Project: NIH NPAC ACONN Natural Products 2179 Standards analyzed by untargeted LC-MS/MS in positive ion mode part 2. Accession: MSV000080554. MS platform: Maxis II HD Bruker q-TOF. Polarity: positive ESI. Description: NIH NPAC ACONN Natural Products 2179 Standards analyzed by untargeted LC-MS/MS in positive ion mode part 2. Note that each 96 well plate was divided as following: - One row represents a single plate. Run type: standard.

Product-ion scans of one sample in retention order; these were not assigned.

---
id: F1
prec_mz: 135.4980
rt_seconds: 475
Mz: [71.930,72.936,74.010,75.981,76.995,77.988,80.015,86.004,86.993,88.915,89.951,90.948,92.986,93.936,95.009,95.998,97.001,97.025,97.059,100.944,104.015,108.940,108.959,116.911,117.971,126.969,128.949,130.972]
RelativeIntensity: [106,524,63,87,218,107,88,233,454,129,99,653,90,50,999,734,84,67,62,238,649,69,103,58,56,87,57,73]

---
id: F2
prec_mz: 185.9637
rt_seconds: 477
Mz: [72.935,78.013,79.021,90.947,118.909,123.991,124.992,126.967,134.919,135.921,136.918,138.916,139.923,140.931,143.932,144.988,145.989,152.931,153.958,154.929,155.955,155.989,156.929,156.944,158.943,166.945,168.944,185.965]
RelativeIntensity: [285,192,184,334,186,185,238,186,540,260,506,384,256,227,244,238,251,318,999,340,980,489,245,249,374,273,389,175]

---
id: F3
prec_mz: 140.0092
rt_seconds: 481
Mz: [78.996,80.992,87.999,88.968,88.993,91.960,97.008,99.001,101.980,104.960,108.980,108.998,110.007,111.002,115.013,116.975,117.014,119.015,119.099,120.985,122.983,124.965,125.970,127.948,140.008]
RelativeIntensity: [363,301,116,73,155,56,999,852,210,254,113,85,244,80,60,93,245,104,138,108,83,510,213,56,63]

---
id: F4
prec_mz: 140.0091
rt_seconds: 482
Mz: [78.974,78.997,80.992,88.952,88.989,90.989,91.951,97.007,98.986,99.003,101.003,101.995,104.995,106.014,106.954,107.006,110.010,115.004,117.014,119.012,120.976,124.964,125.003,127.951,127.994,131.994]
RelativeIntensity: [46,229,257,65,160,41,47,999,75,398,52,200,41,45,76,58,170,56,217,83,60,456,40,58,69,48]

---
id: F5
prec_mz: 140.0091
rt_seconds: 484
Mz: [78.996,79.021,80.990,89.993,90.987,92.997,93.979,95.029,95.960,95.997,97.007,99.003,101.994,104.959,106.963,108.967,110.013,115.020,117.014,118.978,122.983,123.980,124.965,124.996,125.976,126.968]
RelativeIntensity: [309,127,158,47,56,109,180,59,60,61,999,976,83,96,160,78,54,114,121,46,47,41,413,54,105,79]

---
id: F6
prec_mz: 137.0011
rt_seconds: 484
Mz: [76.994,77.987,86.002,86.992,87.928,87.996,95.009,95.997,97.001,97.996,102.954,104.013,109.986,116.005,116.997,120.943,120.967,125.011]
RelativeIntensity: [44,164,288,711,81,150,999,744,143,42,106,547,52,365,42,40,42,120]

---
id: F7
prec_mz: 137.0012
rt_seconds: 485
Mz: [77.990,78.995,86.002,86.993,87.930,88.000,95.009,95.997,97.002,102.954,104.014,105.007,116.004,125.011]
RelativeIntensity: [120,71,350,740,60,86,999,530,142,41,580,43,203,85]

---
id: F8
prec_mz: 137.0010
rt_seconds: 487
Mz: [76.999,77.987,78.012,86.003,86.038,86.992,87.998,94.988,95.009,95.998,97.005,104.014,105.012,108.992,109.988,116.005]
RelativeIntensity: [73,153,43,250,51,744,84,98,819,999,68,414,41,43,72,100]

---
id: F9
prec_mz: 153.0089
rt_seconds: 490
Mz: [72.935,78.996,79.020,90.948,90.980,97.008,101.013,104.958,104.995,105.915,108.957,108.990,109.013,110.019,118.018,122.968,123.008,123.924,127.000,132.015,138.953,138.997,140.980,141.017,141.986,150.952]
RelativeIntensity: [49,203,151,260,72,999,198,134,152,75,196,79,93,84,100,44,295,44,61,130,78,74,308,243,125,53]

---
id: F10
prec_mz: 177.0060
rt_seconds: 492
Mz: [78.991,86.002,86.994,87.996,95.009,96.005,97.005,104.014,105.011,107.989,108.993,116.005,117.004,117.999,125.011,126.010,147.006,159.006]
RelativeIntensity: [52,169,231,73,999,341,120,385,118,41,73,193,217,140,79,59,114,53]

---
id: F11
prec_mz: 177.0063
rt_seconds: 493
Mz: [77.001,86.002,86.997,87.997,95.009,96.005,96.999,104.013,105.012,107.000,107.997,108.995,116.005,117.003,117.999,125.011,126.010,147.006]
RelativeIntensity: [74,303,125,92,999,322,61,616,120,61,47,90,284,210,109,153,167,110]

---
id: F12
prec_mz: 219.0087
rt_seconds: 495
Mz: [78.996,107.961,108.959,122.985,134.952,140.010,140.995,143.985,158.952,159.007,201.001,219.009]
RelativeIntensity: [43,60,53,51,48,45,110,195,159,999,119,120]
